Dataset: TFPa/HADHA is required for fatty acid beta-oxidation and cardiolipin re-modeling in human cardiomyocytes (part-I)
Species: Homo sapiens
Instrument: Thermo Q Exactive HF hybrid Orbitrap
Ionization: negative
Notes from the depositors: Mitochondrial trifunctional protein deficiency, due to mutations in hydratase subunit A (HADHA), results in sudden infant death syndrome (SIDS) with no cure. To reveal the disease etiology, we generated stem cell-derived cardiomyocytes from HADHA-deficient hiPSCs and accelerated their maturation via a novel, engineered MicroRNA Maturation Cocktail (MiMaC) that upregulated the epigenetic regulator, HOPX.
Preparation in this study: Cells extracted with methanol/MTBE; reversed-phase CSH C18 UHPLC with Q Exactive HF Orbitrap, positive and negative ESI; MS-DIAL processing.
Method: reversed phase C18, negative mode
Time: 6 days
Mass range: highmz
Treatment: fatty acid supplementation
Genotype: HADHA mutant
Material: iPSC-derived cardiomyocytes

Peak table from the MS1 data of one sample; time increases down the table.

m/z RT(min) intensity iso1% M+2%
1660.9687 8.86 4.1e4 - -
1605.9751 8.86 3.7e4 - -
1478.2307 8.86 3.5e4 - -
1587.9781 8.86 3.5e4 - -
1696.9410 8.86 3.2e4 - -
1548.9113 8.86 3.0e4 - -
1662.9462 8.86 3.0e4 - -
1270.8678 8.86 2.6e4 - -
1698.9343 8.86 2.5e4 146 -
1545.9787 8.86 1.8e4 - -
1591.8873 8.86 8.0e4 53 -
1641.9568 8.86 7.5e4 57 67
1515.9614 8.86 7.4e4 - -
1575.9884 8.86 7.3e4 - -
1589.8919 8.86 7.2e4 - -
1552.9368 8.86 6.8e4 140 -
1654.9521 8.86 5.5e4 - -
1720.9861 8.86 4.8e4 62 -
1656.9483 8.86 4.7e4 - -
1664.9946 8.86 4.4e4 - -
1713.9555 8.86 3.8e4 78 -
1671.9193 8.86 3.6e4 - -
1679.9653 8.86 3.3e4 - -
1278.9780 8.86 3.1e4 119 -
1222.9140 8.86 2.8e4 - -
1395.9253 8.86 2.6e4 - -
1735.9543 8.86 2.6e4 - -
1607.9226 8.86 2.5e4 - -
1609.9530 8.87 4.1e4 - -
1692.9522 8.87 2.7e4 - -
1651.9809 8.87 2.1e4 - -
1738.9315 8.87 2.1e4 - -
1540.9832 8.87 1.6e4 - -
1666.9735 8.88 3.4e4 - -
1598.9679 8.88 2.5e4 - -
1723.9644 8.88 2.0e4 - -
1271.8758 8.88 1.8e4 - -
1701.9158 8.88 1.8e4 - -
1640.9581 8.88 8.4e4 - -
1521.9756 8.88 7.7e4 - -
1567.9818 8.88 6.9e4 91 46
1562.9843 8.88 6.5e4 - -
1586.9788 8.88 5.8e4 - -
1665.0121 8.88 5.8e4 60 -
1649.9834 8.88 4.1e4 - -
1644.9417 8.88 3.5e4 - -
1646.9491 8.88 3.0e4 - -
1594.9399 8.88 2.8e4 87 -
1673.9005 8.88 2.6e4 - -
1708.9471 8.88 2.4e4 - -
1547.9026 8.88 1.8e4 - -
1620.9363 8.88 1.8e4 122 -
1554.0437 8.88 1.6e4 92 -
1588.9698 8.88 2.3e4 - -
1246.8696 8.88 2.3e4 - -
1700.9473 8.88 2.1e4 - -
1407.9707 8.88 1.9e4 - -
1478.8370 8.88 1.8e4 - -
1737.9588 8.88 1.7e4 - -
1601.9267 8.89 2.0e4 94 -
1373.9479 8.89 1.7e4 - -
1742.9603 8.89 1.6e4 112 -
1413.9807 8.90 6.3e4 - -
1667.9790 8.90 2.7e4 61 -
1697.9346 8.90 2.6e4 - -
1415.9887 8.90 2.5e4 38 -
1664.0077 8.90 6.4e4 - -
1618.9121 8.90 4.1e4 - -
1477.7897 8.90 2.8e4 - -
1606.9763 8.90 2.2e4 - -
1685.9681 8.90 1.9e4 - -
1717.9543 8.90 1.9e4 - -
1675.8841 8.90 1.9e4 - -
1702.8950 8.90 1.6e4 - -
1583.9976 8.91 1.2e5 - -
1433.9865 8.91 9.6e4 86 -
1522.9807 8.91 7.6e4 - -
1414.9855 8.91 5.1e4 - -
1603.9783 8.91 4.6e4 79 -
1650.9867 8.91 3.7e4 - -
1564.9938 8.91 3.3e4 50 -
1569.9942 8.91 3.3e4 36 -
1666.9891 8.91 3.2e4 - -
1479.1917 8.91 2.6e4 - -
1680.9764 8.91 2.2e4 85 -
1600.9170 8.91 2.1e4 - -
1322.9010 8.91 1.9e4 - -
1576.9884 8.91 5.8e4 - -
1639.9683 8.91 5.4e4 - -
1627.0177 8.91 1.7e4 - -
1724.9502 8.91 1.5e4 - -
1483.9992 8.92 3.5e4 - -
1722.9589 8.92 1.5e4 - -
1456.9882 8.92 2.9e4 - -
1669.9511 8.92 2.2e4 - -
1462.0042 8.94 9.3e4 - -
1456.9736 8.94 2.4e4 - -
1486.0196 8.94 2.3e4 - -
1462.9934 8.95 5.8e4 - -
1487.0223 8.95 1.8e4 - -
1635.3956 8.97 6.1e4 115 98
1634.3950 8.97 3.8e4 - -
1607.3762 8.97 2.7e4 133 -
1617.4070 8.97 1.7e4 141 -
1487.9986 8.99 3.9e4 89 52
1349.9511 8.99 3.0e4 - -
1621.4044 8.99 2.1e4 - -
1610.0137 8.99 2.1e4 - -
1431.9702 8.99 1.7e4 - -
1466.0156 8.99 1.0e5 90 46
1409.9890 8.99 4.9e4 74 -
1547.9944 9.00 1.7e4 - -
1350.9539 9.01 2.3e4 - -
1458.9914 9.01 1.6e4 - -
1432.9765 9.01 1.5e4 - -
1608.0226 9.01 2.8e4 103 -
1469.0246 9.01 1.6e4 - -
1610.9962 9.02 2.7e4 - -
1532.0577 9.04 2.6e4 29 -
1436.0045 9.04 5.8e4 - -
1376.9695 9.06 1.0e5 43 14
1437.0087 9.06 4.6e4 - -
1398.9516 9.06 3.6e4 - -
1412.0010 9.06 2.5e4 - -
1397.9477 9.08 4.2e4 - -
1481.9209 9.08 1.7e4 - -
1510.9371 9.09 3.7e4 - -
1482.9208 9.09 1.9e4 - -
1405.9967 9.10 1.9e4 - -
1513.9747 9.10 3.2e4 54 -
1472.9641 9.10 5.4e4 - -
1633.9814 9.10 2.6e4 - -
1599.9708 9.10 2.4e4 105 -
1413.0045 9.10 2.3e4 - -
1577.9242 9.10 1.6e4 - -
1530.0441 9.11 1.0e5 93 -
1507.9366 9.11 8.6e4 99 84
1531.9706 9.11 8.0e4 111 -
1298.9011 9.11 6.0e4 86 -
1616.9611 9.11 4.9e4 - -
1438.0142 9.11 4.1e4 66 -
1272.8845 9.11 4.1e4 61 35
1613.9968 9.11 3.8e4 95 -
1512.9686 9.11 3.8e4 - -
1555.9495 9.11 3.1e4 - -
1296.8865 9.11 2.9e4 93 -
1589.9404 9.11 2.5e4 94 -
1511.9425 9.11 2.1e4 - -
1607.9694 9.11 2.1e4 - -
1529.9309 9.11 2.1e4 81 -
1428.2074 9.11 1.8e4 81 -
1567.8937 9.11 1.6e4 76 -
1445.9468 9.11 1.6e4 - -
1517.9655 9.11 4.0e4 97 45
1591.9172 9.11 3.4e4 - -
1491.9588 9.11 2.6e4 - -
1594.9141 9.11 2.6e4 - -
1609.9613 9.12 1.6e4 - -
1621.9475 9.12 2.3e4 - -
1466.9448 9.12 1.8e4 - -
1446.9519 9.12 1.5e4 - -
1592.9106 9.13 3.7e4 - -
1633.9860 9.13 3.7e4 - -
1699.9496 9.13 1.8e4 - -
1506.9574 9.13 1.5e4 - -
1537.9613 9.13 5.5e4 - -
1539.9913 9.13 5.4e4 54 -
1617.9573 9.13 4.7e4 - -
1553.9732 9.13 4.4e4 - -
1619.9358 9.13 4.4e4 - -
1455.2314 9.13 3.0e4 43 -
1635.9914 9.13 2.3e4 - -
1636.9729 9.13 2.0e4 - -
1657.9706 9.13 1.9e4 - -
1602.0220 9.13 1.9e4 - -
1663.9872 9.13 1.8e4 - -
1575.9220 9.13 1.8e4 - -
1608.9857 9.13 1.7e4 - -
1483.3826 9.13 1.7e4 116 -
1571.9559 9.13 1.7e4 - -
1677.8946 9.13 1.5e4 - -
1708.9960 9.14 1.7e4 84 -
1528.9360 9.14 1.7e4 - -
1544.9863 9.14 7.5e4 42 18
1641.0126 9.14 7.1e4 - -
1459.0297 9.14 5.0e4 - -
1625.9841 9.14 4.6e4 - -
1634.9913 9.14 3.9e4 - -
1620.9339 9.14 3.6e4 - -
1582.9750 9.14 3.0e4 - -
1556.9482 9.14 2.8e4 - -
1661.9898 9.14 2.3e4 - -
1574.9685 9.14 2.2e4 - -
1516.9920 9.14 1.9e4 - -
1610.9509 9.14 1.7e4 116 -
1676.9025 9.14 1.7e4 - -
1721.9870 9.14 1.7e4 96 65
1664.9701 9.14 1.6e4 - -
1603.0238 9.14 1.7e4 - -
1645.9536 9.15 2.2e4 89 79
